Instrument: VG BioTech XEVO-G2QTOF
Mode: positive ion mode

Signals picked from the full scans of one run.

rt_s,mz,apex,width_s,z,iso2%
656,649.421,2.5e2,13,-,-
656,613.392,2.3e2,9,-,-
656,662.433,2.0e2,13,-,-
656,195.125,1.7e2,17,-,-
656,378.338,1.7e2,6,-,-
656,665.425,1.7e2,9,-,-
656,123.118,1.6e2,9,-,-
657,526.436,5.9e2,11,-,-
657,233.153,4.9e2,7,-,-
657,365.250,4.7e2,7,-,-
657,249.260,4.3e2,9,-,-
657,655.281,4.1e2,7,-,-
657,639.283,3.6e2,10,-,-
657,343.230,3.6e2,10,-,-
657,679.439,3.4e2,12,-,-
657,268.084,3.1e2,11,-,-
657,249.149,3.1e2,11,-,-
657,702.536,3.0e2,8,-,-
657,223.987,2.9e2,14,-,-
657,465.382,2.7e2,4,-,-
657,293.212,2.6e2,6,-,-
657,197.122,2.5e2,11,-,-
657,411.257,2.4e2,6,-,-
657,407.264,2.3e2,18,-,-
657,221.149,2.2e2,11,-,-
657,371.263,2.2e2,7,-,-
657,207.137,1.9e2,7,-,-
657,111.114,1.8e2,11,-,-
657,281.189,1.8e2,8,-,-
657,461.315,1.8e2,12,-,-
657,504.348,1.5e2,13,-,-
659,547.360,5.4e2,14,-,-
659,649.410,4.4e2,13,1,-
659,631.401,3.3e2,13,-,-
659,251.188,2.8e2,12,-,-
659,482.396,2.0e2,7,-,-
659,460.310,2.0e2,9,-,-
659,571.457,1.9e2,9,-,-
659,137.133,1.9e2,7,-,-
659,811.522,1.7e2,12,-,-
659,483.403,1.7e2,13,-,-
659,451.286,6.1e2,5,-,-
659,149.023,5.8e2,12,-,-
659,438.381,5.1e2,8,-,-
659,341.211,4.7e2,9,-,-
659,601.407,4.5e2,7,-,-
659,632.404,4.4e2,7,-,-
659,335.198,3.0e2,6,-,-
659,170.098,2.3e2,7,-,-
659,391.292,2.3e2,14,-,-
659,284.330,2.2e2,13,-,-
659,89.007,2.0e2,11,-,-
659,158.154,1.9e2,13,-,-
659,100.076,1.8e2,18,-,-
659,525.218,1.8e2,10,-,-
659,251.181,1.7e2,9,-,-
659,790.600,1.5e2,5,-,-
659,433.268,1.5e2,13,-,-
660,377.192,3.7e2,7,-,-
660,639.273,3.1e2,12,-,-
660,314.189,3.1e2,13,-,-
660,237.146,2.9e2,12,-,-
660,299.701,2.4e2,9,-,-
660,125.058,2.0e2,15,-,-
660,661.422,1.8e2,9,-,-
660,639.297,1.6e2,7,-,-
660,378.325,1.4e2,9,-,-
660,279.103,1.4e2,13,-,-
663,181.987,2.6e2,28,-,-
663,169.083,2.2e2,7,-,-
663,307.193,1.8e2,10,-,-
663,443.240,1.5e2,10,-,-
663,565.147,1.5e2,12,-,-
664,207.159,3.5e2,33,-,-
664,254.155,2.3e2,5,-,-
664,635.429,2.2e2,6,-,-
664,354.332,1.6e2,4,-,-
664,658.513,1.3e2,7,-,-
665,289.181,4.6e2,19,-,-
665,245.118,3.8e2,18,-,-
665,235.135,3.0e2,9,-,-
665,801.443,2.2e2,7,-,-
665,295.230,2.2e2,8,-,-
665,583.444,2.1e2,8,-,-
665,309.225,2.0e2,22,-,-
665,397.290,1.8e2,10,-,-
665,671.300,1.3e2,4,-,-
666,236.144,2.6e2,18,-,-
666,415.288,1.8e2,9,-,-
667,624.262,4.9e2,8,-,-
667,281.242,2.5e2,9,-,-
667,609.262,1.8e2,6,-,-
668,799.438,2.8e2,5,-,-
668,103.955,1.6e2,11,-,-
670,202.178,2.2e2,16,-,-
671,657.258,4.1e2,9,-,-
672,240.159,4.8e2,26,-,-
673,226.179,1.9e2,15,-,-
673,540.449,1.8e2,6,-,-
673,473.332,1.5e2,12,-,-
